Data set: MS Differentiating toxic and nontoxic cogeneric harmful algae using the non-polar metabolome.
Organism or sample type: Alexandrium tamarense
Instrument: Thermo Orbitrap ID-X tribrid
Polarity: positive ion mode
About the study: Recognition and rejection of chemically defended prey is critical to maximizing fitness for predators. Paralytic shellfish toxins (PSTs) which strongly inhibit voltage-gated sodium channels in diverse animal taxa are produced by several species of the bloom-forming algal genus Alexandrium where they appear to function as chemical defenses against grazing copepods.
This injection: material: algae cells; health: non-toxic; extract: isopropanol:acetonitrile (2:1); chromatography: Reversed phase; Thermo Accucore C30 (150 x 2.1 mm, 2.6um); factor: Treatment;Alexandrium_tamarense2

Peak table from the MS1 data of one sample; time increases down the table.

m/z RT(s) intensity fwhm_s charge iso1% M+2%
952.760 419 5.3e6 8 1 60 14
978.833 419 5.2e6 4 1 70 23
822.661 419 3.2e6 4 1 62 17
948.786 419 2.7e6 3 1 56 18
863.696 419 2.2e6 4 1 28 -
810.661 419 2.0e6 5 1 66 18
1081.308 419 1.5e6 3 1 68 62
917.579 419 1.2e6 3 1 48 -
976.817 419 1.2e6 3 1 54 -
1218.948 419 1.1e6 6 1 86 -
746.630 419 1.1e6 3 1 52 -
652.624 419 8.4e5 3 - - -
631.564 419 8.1e5 4 - - -
653.627 419 6.3e5 2 - - -
930.755 420 9.4e5 4 - - -
930.619 420 9.3e5 5 - - -
987.784 420 8.8e5 7 - - -
810.697 420 8.0e5 8 - - -
740.619 420 8.0e5 7 - - -
869.707 420 5.8e5 5 - - -
892.703 420 1.9e6 4 1 71 -
992.791 420 1.7e6 4 1 76 -
852.729 420 1.4e6 5 1 78 -
902.781 420 1.3e6 7 - - -
848.676 420 1.3e6 2 - - -
1042.805 420 1.3e6 3 1 52 -
1002.776 420 9.8e5 4 - - -
1573.967 420 9.8e5 3 1 85 -
968.828 420 8.7e5 8 - - -
916.797 420 8.3e5 7 - - -
889.689 420 8.0e5 6 - - -
854.687 420 5.9e5 3 - - -
796.682 421 5.2e6 4 1 68 18
910.750 421 4.9e6 9 1 68 -
712.588 421 4.3e6 4 1 61 -
1068.820 421 2.1e6 4 1 93 -
695.561 421 1.7e6 3 1 42 -
846.661 421 1.6e6 3 1 58 -
963.784 421 8.9e5 8 - - -
906.767 421 7.2e5 4 - - -
734.630 421 6.7e5 3 - - -
942.812 421 6.3e5 12 1 85 -
909.716 421 6.1e5 4 - - -
904.760 422 3.7e6 4 - - -
808.703 422 2.4e6 5 1 58 16
917.663 422 2.0e6 4 1 87 27
928.739 422 1.8e6 3 1 46 -
928.797 422 1.4e6 6 1 66 -
929.615 422 1.2e6 4 - - -
878.781 422 1.1e6 4 1 62 -
863.674 422 8.8e5 9 - - -
986.781 422 8.7e5 6 - - -
768.650 422 5.9e5 6 1 50 -
996.801 422 5.2e6 4 1 75 24
902.745 422 3.0e6 9 - - -
936.764 422 2.4e6 8 - - -
940.739 422 2.3e6 3 - - -
942.755 422 1.6e6 3 1 90 -
832.682 422 1.5e6 3 1 55 -
892.651 422 1.2e6 5 - - -
1077.758 422 1.1e6 4 1 54 -
903.785 422 1.0e6 6 - - -
1028.828 422 7.4e5 16 - - -
960.735 422 6.2e5 5 - - -
1025.857 422 5.8e5 3 - - -
876.729 423 2.2e6 6 1 58 -
1882.400 423 1.4e6 2 1 56 -
954.812 423 1.3e6 8 1 81 -
918.718 423 1.3e6 6 1 85 31
1831.381 423 1.2e6 2 1 158 90
978.812 423 1.0e6 5 1 72 -
979.779 423 9.5e5 9 - - -
1158.818 423 8.9e5 3 1 83 -
1907.411 423 8.6e5 2 1 141 94
1756.353 423 7.9e5 4 - - -
1881.397 423 6.9e5 4 - - -
1056.802 423 3.3e6 3 1 82 -
980.791 423 2.1e6 3 1 48 -
1070.817 423 1.7e6 3 1 97 -
1606.153 423 1.4e6 3 1 112 59
784.645 423 1.4e6 9 1 59 -
1014.754 423 1.2e6 3 - - -
1857.393 423 8.0e5 4 1 149 -
1805.365 423 6.4e5 4 1 123 -
1350.051 423 5.8e5 3 - - -
990.754 424 4.5e6 4 1 65 -
967.679 424 3.9e6 4 1 67 -
882.698 424 2.9e6 3 1 67 -
697.718 424 1.9e6 4 1 52 -
888.765 424 1.5e6 3 - - -
862.749 424 1.0e6 10 1 68 -
991.678 424 1.0e6 4 1 61 -
772.645 424 9.6e5 4 1 73 -
711.734 424 9.0e5 3 - - -
1012.796 424 7.0e5 7 - - -
1182.869 424 6.2e5 5 1 83 -
920.770 424 3.7e6 4 1 68 -
742.635 424 3.1e6 4 1 50 13
988.796 424 2.7e6 6 1 63 -
860.734 424 2.1e6 4 - - -
938.781 424 2.0e6 6 - - -
1030.806 424 1.6e6 3 1 55 -
865.711 424 1.2e6 3 - - -
865.690 424 7.4e5 3 - - -
1250.881 424 7.3e5 3 1 82 -
969.831 424 6.0e5 12 - - -
811.722 424 5.8e5 7 - - -
1050.785 425 3.7e6 3 1 67 23
1056.820 425 3.0e6 3 1 61 25
841.632 425 1.6e6 4 1 68 -
1004.828 425 9.5e5 8 1 84 -
915.728 425 6.8e5 5 - - -
804.672 425 5.3e6 3 1 54 16
716.619 425 1.7e6 3 1 47 -
960.765 425 1.7e6 4 1 59 -
986.771 425 1.6e6 4 - - -
1155.327 425 1.1e6 3 - - -
972.823 425 1.0e6 3 - - -
916.739 426 2.9e6 4 1 78 24
893.663 426 2.3e6 3 1 89 29
760.645 426 1.4e6 4 - - -
1156.327 426 1.4e6 2 1 72 44
862.713 426 1.2e6 3 1 73 -
964.796 426 1.0e6 4 - - -
1011.784 426 9.7e5 6 - - -
894.719 426 8.7e5 6 - - -
810.719 426 8.4e5 6 - - -
1018.843 426 6.4e5 9 - - -
1506.122 427 1.2e6 3 1 98 59
761.649 427 1.1e6 3 - - -
990.797 427 1.1e6 3 1 65 -
932.791 427 9.1e5 5 1 72 -
1232.885 427 8.7e5 7 1 83 35
696.614 427 7.4e5 3 - - -
966.754 427 5.0e6 4 1 66 -
943.678 427 4.8e6 4 1 74 28
1859.411 427 1.7e6 3 1 125 86
974.838 427 1.1e6 4 - - -
1080.823 427 1.0e6 8 - - -
810.638 427 8.6e5 4 1 80 -
794.666 427 7.8e5 4 - - -
864.677 427 6.6e5 9 - - -
647.559 427 6.5e5 3 - - -
642.603 428 2.8e6 3 1 33 -
950.723 428 2.6e6 4 1 64 -
860.733 428 2.2e6 3 - - -
909.716 428 1.6e6 4 1 62 -
994.786 428 1.2e6 4 1 79 -
948.822 428 8.1e5 3 1 75 -
927.726 428 7.9e5 3 - - -
859.700 428 7.8e5 4 - - -
854.745 428 3.9e6 3 1 54 16
993.694 428 3.2e6 4 1 68 34
1016.770 428 2.9e6 4 1 73 37
901.711 428 1.5e6 14 1 27 -
1909.427 428 1.5e6 3 1 160 91
1000.739 428 1.2e6 3 1 58 -
975.842 428 1.1e6 3 - - -
668.619 428 7.0e5 3 - - -
824.677 429 3.5e6 4 1 46 -
834.719 429 2.4e6 6 1 63 -
1070.836 429 2.2e6 4 1 87 -
1018.864 429 1.8e6 4 1 66 24
748.645 429 1.7e6 4 1 53 -
1032.880 429 1.3e6 4 1 89 -
986.781 429 1.2e6 4 - - -
1807.381 429 1.0e6 4 1 116 -
1341.079 429 8.8e5 3 1 95 -
891.705 429 8.8e5 5 - - -
1960.447 429 7.6e5 2 - - -
885.716 429 7.1e5 3 - - -
1014.813 429 6.1e5 4 - - -
1082.836 429 4.7e6 4 1 76 -
1096.852 429 4.4e6 4 1 74 -
962.781 429 1.9e6 5 1 64 -
976.739 429 1.3e6 4 1 81 -
1081.826 429 1.0e6 7 - - -
942.776 429 9.0e5 5 - - -
1832.384 429 8.8e5 3 1 123 -
1857.397 429 8.5e5 4 1 113 -
1781.365 429 8.5e5 4 1 153 -
1299.032 429 8.2e5 4 1 80 -
1113.878 429 8.2e5 5 - - -
1092.880 429 7.9e5 4 1 64 -
684.614 429 6.6e5 5 - - -
892.760 429 5.9e5 3 - - -
903.726 429 5.9e5 3 - - -
948.786 430 3.9e6 4 1 72 30
891.647 430 3.5e6 4 1 57 -
865.632 430 2.6e6 4 1 66 -
1006.843 430 1.6e6 5 1 72 -
1756.354 430 1.6e6 3 1 81 85
1729.335 430 1.3e6 3 1 118 -
1704.322 430 1.3e6 2 - - -
1706.337 430 1.0e6 2 1 72 -
1755.349 430 8.3e5 3 - - -
983.811 430 6.2e5 7 - - -
848.677 430 4.2e6 4 1 66 20
718.635 430 2.9e6 4 1 48 -
798.661 430 2.8e6 5 1 51 19
982.750 430 2.2e6 4 1 65 -
746.609 430 2.1e6 4 1 55 -
934.777 430 2.1e6 3 - - -
1456.106 430 1.5e6 3 1 98 -
782.666 430 1.3e6 3 1 40 -
945.610 430 1.2e6 3 1 65 -
1038.870 430 9.0e5 4 1 46 -
1601.999 430 8.2e5 3 1 106 -
998.838 430 7.1e5 4 - - -
1052.827 430 6.6e5 3 - - -
1020.859 430 6.1e5 3 1 75 -
888.765 431 5.0e6 3 1 61 18
786.661 431 4.0e6 5 1 54 -
862.749 431 3.0e6 3 - - -
959.731 431 2.6e6 4 1 41 -
861.589 431 2.1e6 3 1 48 -
942.755 431 1.7e6 4 - - -
867.647 431 1.6e6 3 - - -
998.817 431 1.5e6 2 - - -
1024.854 431 1.2e6 4 1 50 -
933.716 431 1.2e6 9 1 50 -
976.760 431 1.1e6 3 1 70 -
920.734 431 1.1e6 7 1 53 -
958.844 431 8.6e5 2 - - -
902.724 431 7.5e5 4 - - -
1064.828 431 7.5e5 5 1 56 -
1008.765 431 6.5e5 3 1 69 -
868.735 431 6.2e5 8 - - -
980.791 431 1.7e6 6 1 79 -
369.352 431 7.6e5 5 - - -
893.721 431 6.1e5 4 - - -
992.770 432 3.3e6 3 1 66 -
838.750 432 2.2e6 4 1 59 -
864.765 432 1.7e6 3 1 52 -
930.812 432 1.1e6 8 1 72 -
984.765 432 1.0e6 7 - - -
969.694 433 3.9e6 3 1 82 28
984.802 433 3.9e6 5 1 63 -
998.817 433 2.5e6 3 1 69 24
919.679 433 1.3e6 4 1 70 -
865.689 433 1.2e6 5 1 72 -
1020.801 433 9.7e5 3 1 46 -
1419.137 433 9.6e5 4 1 98 -
1229.345 433 8.3e5 4 - - -
868.760 433 6.3e5 6 1 57 64
1911.444 433 6.2e5 3 1 157 -
1019.710 433 3.9e6 4 1 74 25
1042.786 433 2.7e6 4 1 76 -
1962.463 433 1.5e6 2 1 51 -
1006.865 433 1.3e6 4 1 67 -
1230.346 433 1.1e6 3 1 82 58
1961.460 433 7.9e5 3 - - -
1002.755 433 6.8e5 3 1 88 -
1070.818 433 5.8e5 2 1 83 -
922.771 434 4.7e6 4 1 71 17
992.849 434 2.3e6 4 1 64 24
894.754 434 9.3e5 5 1 72 -
1835.410 434 9.3e5 9 1 125 -
912.765 434 5.1e6 8 1 47 18
786.701 434 4.1e6 4 1 51 -
866.723 434 3.5e6 2 1 67 -
926.723 434 3.2e6 6 1 70 -
843.647 434 3.1e6 4 1 70 17
906.776 434 2.7e6 6 1 56 -
800.716 434 2.4e6 3 1 60 -
1445.153 434 9.7e5 3 - - -
988.797 434 8.2e5 4 - - -
279.159 434 7.8e5 31 - - -
943.736 434 6.7e5 7 - - -
1447.160 434 6.4e5 4 - - -
587.467 434 6.2e5 6 - - -
338.342 434 5.9e5 8 - - -
1885.429 435 1.1e6 3 1 111 104
1659.349 435 6.8e5 2 1 125 -
917.742 435 3.8e6 3 - - -
1733.366 435 2.9e6 3 1 125 77
1709.363 435 2.5e6 3 1 96 64
1759.381 435 2.4e6 3 1 141 100
1683.350 435 1.4e6 2 1 133 53
1707.350 435 9.7e5 3 1 130 -
896.734 435 8.5e5 3 - - -
1715.324 435 8.0e5 2 - - -
836.734 436 5.0e6 5 1 53 -
850.692 436 4.7e6 6 1 67 23
916.739 436 3.9e6 3 - - -
867.647 436 3.5e6 4 1 56 -
730.614 436 6.6e5 5 1 63 -
1764.337 436 5.9e5 3 - - -
1811.412 436 1.2e6 3 1 111 -
946.749 436 1.0e6 3 1 57 -
878.715 436 9.7e5 3 1 44 -
920.828 436 9.0e5 4 - - -
909.637 436 6.4e5 4 - - -
1146.943 436 6.2e5 3 - - -
862.750 437 3.6e6 5 1 60 -
900.708 437 2.1e6 13 - - -
956.828 437 1.8e6 5 1 70 -
856.739 437 1.7e6 3 1 60 -
906.812 437 1.4e6 5 1 45 -
966.812 437 9.5e5 3 - - -
970.843 437 9.4e5 5 1 73 -
871.758 437 9.3e5 3 - - -
882.755 437 8.3e5 6 1 66 -
891.784 437 8.2e5 7 - - -
841.689 437 7.9e5 3 - - -
982.786 437 7.6e5 3 1 46 -
944.828 437 7.0e5 7 1 72 -
882.719 437 6.7e5 4 - - -
1861.426 437 6.5e5 5 - - -
762.661 438 3.4e6 5 1 67 18
1096.852 438 2.9e6 4 1 69 32
774.661 438 2.3e6 7 1 45 -
913.711 438 2.0e6 3 - - -
1862.432 438 1.3e6 2 1 79 69
932.828 438 1.2e6 4 - - -
919.757 438 1.0e6 9 - - -
980.828 438 9.0e5 7 - - -
870.755 438 8.4e5 4 - - -
832.739 438 7.9e5 6 1 71 -
944.739 438 7.5e5 9 - - -
810.718 438 7.1e5 6 - - -
876.729 438 6.2e5 3 - - -
968.770 438 2.2e6 4 1 85 -
492.405 438 1.3e6 22 - - -
1913.459 438 7.8e5 3 1 145 109
812.734 438 7.4e5 7 1 70 -
1046.817 438 6.7e5 3 1 94 -
698.629 438 6.5e5 4 - - -
945.694 439 4.3e6 4 1 48 21
995.710 439 4.2e6 4 1 60 28
838.729 439 3.9e6 4 1 61 22
754.635 439 3.5e6 4 1 47 15
737.608 439 2.2e6 4 1 74 -
962.781 439 1.4e6 5 - - -
1006.843 439 1.3e6 5 1 81 25
1110.848 439 1.1e6 4 1 99 -
1963.474 439 8.6e5 3 1 102 82
892.708 439 8.0e5 5 - - -
810.697 439 7.9e5 4 - - -
784.703 439 6.0e5 6 - - -
1086.818 439 5.9e5 4 1 76 -
952.739 439 1.5e6 4 1 63 26
173.449 439 1.2e6 18 - - -
864.765 439 1.1e6 5 - - -
720.650 439 9.9e5 4 1 72 -
1124.864 439 9.8e5 3 1 68 31
1087.852 439 8.4e5 3 - - -
1046.729 439 7.8e5 2 - - -
1020.859 439 7.7e5 5 - - -
1084.852 439 7.1e5 7 1 89 -
1045.726 439 6.6e5 4 - - -
935.753 439 6.0e5 4 - - -
782.666 439 6.0e5 5 - - -
785.706 439 5.9e5 3 - - -
1402.968 440 3.8e6 4 1 83 38
479.392 440 1.4e6 7 - - -
902.723 440 1.4e6 3 - - -
1838.431 440 1.2e6 3 - - -
1012.796 440 1.2e6 4 1 78 -
1021.726 440 7.5e5 3 - - -
493.408 440 6.7e5 12 - - -
838.750 440 1.9e6 4 1 54 18
784.718 440 1.7e6 4 1 66 -
871.823 440 1.1e6 4 1 54 -
1888.447 440 1.0e6 3 1 47 -
1303.364 440 9.3e5 3 1 111 95
1761.397 441 1.8e6 3 1 125 -
893.743 441 1.6e6 4 1 40 -
1327.063 441 1.4e6 4 1 84 32
1788.415 441 1.2e6 4 - - -
1785.397 441 9.3e5 3 1 111 -
843.705 441 8.8e5 4 1 44 -
1766.350 441 7.0e5 9 1 123 -
869.663 441 3.4e6 6 1 76 19
800.677 441 1.8e6 6 1 63 22
1811.412 441 1.4e6 3 1 109 -
876.708 442 4.3e6 4 1 64 -
942.755 442 3.5e6 3 - - -
972.765 442 1.3e6 3 1 71 -
724.645 442 8.9e5 4 - - -
1685.364 442 6.2e5 3 1 145 -
1712.385 442 7.2e5 9 - - -
798.676 442 6.8e5 4 1 43 -
908.792 443 4.4e6 4 1 57 13
478.389 443 3.0e6 48 - - -
882.776 443 2.7e6 3 1 59 29
793.632 443 2.7e6 3 1 54 -
1473.184 443 1.5e6 4 1 108 48
1421.153 443 1.3e6 3 1 58 -
750.661 443 8.3e5 6 - - -
898.786 443 7.8e5 3 - - -
844.739 443 6.2e5 3 1 53 -
711.571 443 6.1e5 4 - - -
872.770 444 5.1e6 3 1 53 21
1036.833 444 3.1e6 7 1 78 -
1447.169 444 2.9e6 4 1 85 44
906.776 444 2.5e6 3 1 60 -
1066.786 444 2.3e6 4 1 82 36
816.708 444 2.0e6 2 1 63 20
1050.848 444 2.0e6 6 1 91 34
